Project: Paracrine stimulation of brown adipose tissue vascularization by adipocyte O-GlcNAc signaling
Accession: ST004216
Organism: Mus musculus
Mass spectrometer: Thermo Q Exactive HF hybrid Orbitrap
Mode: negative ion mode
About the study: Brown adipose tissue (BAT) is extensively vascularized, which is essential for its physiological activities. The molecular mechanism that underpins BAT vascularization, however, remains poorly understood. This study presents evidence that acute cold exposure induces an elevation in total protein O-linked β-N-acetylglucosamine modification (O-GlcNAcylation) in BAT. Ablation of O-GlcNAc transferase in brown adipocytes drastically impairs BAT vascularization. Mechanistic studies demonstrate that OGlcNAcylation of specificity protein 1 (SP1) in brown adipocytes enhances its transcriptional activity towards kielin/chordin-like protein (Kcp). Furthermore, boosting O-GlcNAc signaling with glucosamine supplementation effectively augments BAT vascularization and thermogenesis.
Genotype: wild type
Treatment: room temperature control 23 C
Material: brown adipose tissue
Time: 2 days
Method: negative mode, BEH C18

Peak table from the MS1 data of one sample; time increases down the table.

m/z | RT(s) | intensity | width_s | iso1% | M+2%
466.2935 | 607 | 1.1e5 | 3 | 24 | -
317.2486 | 607 | 6.9e4 | 4 | 22 | -
103.0401 | 607 | 2.9e4 | 294 | - | -
288.9527 | 607 | 2.7e4 | 6 | - | -
360.2672 | 607 | 2.2e4 | 4 | - | -
522.2649 | 607 | 1.9e4 | 4 | - | -
118.9926 | 607 | 1.3e4 | 15 | - | -
526.3505 | 608 | 1.3e5 | 3 | 21 | -
394.3324 | 608 | 6.0e4 | 3 | - | -
550.3500 | 608 | 5.6e4 | 3 | - | -
390.2260 | 608 | 5.7e4 | 3 | - | -
888.5723 | 608 | 3.3e4 | 11 | - | -
165.0409 | 608 | 2.2e4 | 3 | - | -
313.0781 | 608 | 2.1e4 | 3 | - | -
189.0769 | 608 | 1.4e4 | 14 | - | -
127.0765 | 608 | 1.3e4 | 13 | - | -
854.5871 | 608 | 1.3e4 | 8 | - | -
165.9791 | 609 | 3.1e5 | 7 | 8 | 9
76.3135 | 609 | 2.4e5 | 3 | - | -
265.1476 | 609 | 2.4e5 | 6 | 15 | -
441.2231 | 609 | 1.8e5 | 3 | 23 | -
530.2856 | 609 | 1.5e5 | 3 | 35 | -
179.0351 | 609 | 9.9e4 | 9 | - | -
263.1650 | 609 | 8.6e4 | 34 | - | -
637.5243 | 609 | 7.9e4 | 3 | 42 | -
341.2251 | 609 | 7.7e4 | 3 | - | -
351.2539 | 609 | 7.6e4 | 3 | - | -
304.8877 | 609 | 7.3e4 | 3 | - | -
611.5064 | 609 | 7.2e4 | 3 | 51 | -
76.3142 | 609 | 6.9e4 | 3 | - | -
509.2100 | 609 | 5.7e4 | 3 | - | -
115.5766 | 609 | 5.6e4 | 3 | - | -
76.5643 | 609 | 5.3e4 | 3 | - | -
305.6121 | 609 | 5.1e4 | 3 | - | -
438.2987 | 609 | 4.8e4 | 3 | - | -
353.2155 | 609 | 4.2e4 | 6 | - | -
381.2596 | 609 | 4.1e4 | 6 | - | -
598.2738 | 609 | 3.7e4 | 3 | - | -
101.9338 | 609 | 2.8e4 | 7 | - | -
577.1985 | 609 | 2.7e4 | 3 | - | -
